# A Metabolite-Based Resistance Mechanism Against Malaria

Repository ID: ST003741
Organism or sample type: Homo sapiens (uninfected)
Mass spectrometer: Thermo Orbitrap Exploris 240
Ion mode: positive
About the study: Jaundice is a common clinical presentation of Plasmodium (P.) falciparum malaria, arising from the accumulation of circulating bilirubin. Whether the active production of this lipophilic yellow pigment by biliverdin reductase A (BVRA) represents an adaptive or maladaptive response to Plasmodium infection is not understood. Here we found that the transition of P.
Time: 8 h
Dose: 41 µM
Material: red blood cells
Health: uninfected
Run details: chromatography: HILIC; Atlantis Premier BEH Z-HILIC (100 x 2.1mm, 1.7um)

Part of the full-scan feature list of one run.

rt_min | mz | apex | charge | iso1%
7.52 | 289.1406 | 8.5e4 | - | -
7.52 | 278.1076 | 7.3e4 | - | -
7.52 | 415.2812 | 6.4e4 | 1 | 33
7.53 | 365.1564 | 8.8e4 | 1 | 21
7.53 | 459.3073 | 8.6e4 | - | -
7.53 | 171.0744 | 7.0e4 | - | -
7.55 | 257.9925 | 5.1e5 | 1 | 10
7.55 | 302.9873 | 7.0e4 | - | -
7.55 | 401.2656 | 6.6e4 | - | -
7.55 | 405.2242 | 6.3e4 | - | -
7.56 | 60.3036 | 8.0e4 | - | -
7.58 | 192.1225 | 7.3e4 | - | -
7.61 | 445.2915 | 6.4e4 | - | -
7.61 | 114.8925 | 6.0e4 | - | -
7.62 | 300.0838 | 2.9e5 | - | -
7.62 | 264.0126 | 2.1e5 | - | -
7.62 | 338.0396 | 1.4e5 | - | -
7.62 | 341.9536 | 1.1e5 | - | -
7.62 | 425.9148 | 1.0e5 | - | -
7.64 | 290.8352 | 2.2e5 | - | -
7.64 | 509.8758 | 6.4e4 | - | -
7.66 | 230.0785 | 4.9e5 | 1 | 10
7.66 | 207.8888 | 3.9e5 | - | -
7.66 | 122.9203 | 1.7e5 | - | -
7.66 | 290.8320 | 1.6e5 | - | -
7.66 | 206.8766 | 8.0e4 | - | -
7.67 | 122.9213 | 4.3e5 | - | -
7.67 | 290.8368 | 3.9e5 | - | -
7.67 | 290.8552 | 3.1e5 | - | -
7.67 | 182.0574 | 2.3e5 | - | -
7.67 | 126.9205 | 2.3e5 | - | -
7.67 | 144.1016 | 1.7e5 | - | -
7.67 | 206.8906 | 1.6e5 | - | -
7.67 | 292.8340 | 1.2e5 | - | -
7.67 | 458.7479 | 8.6e4 | - | -
7.67 | 374.7911 | 6.6e4 | - | -
7.69 | 714.6488 | 4.0e5 | 1 | 11
7.69 | 798.6098 | 2.6e5 | 1 | 12
7.69 | 112.8955 | 2.1e5 | - | -
7.69 | 442.7952 | 1.8e5 | - | -
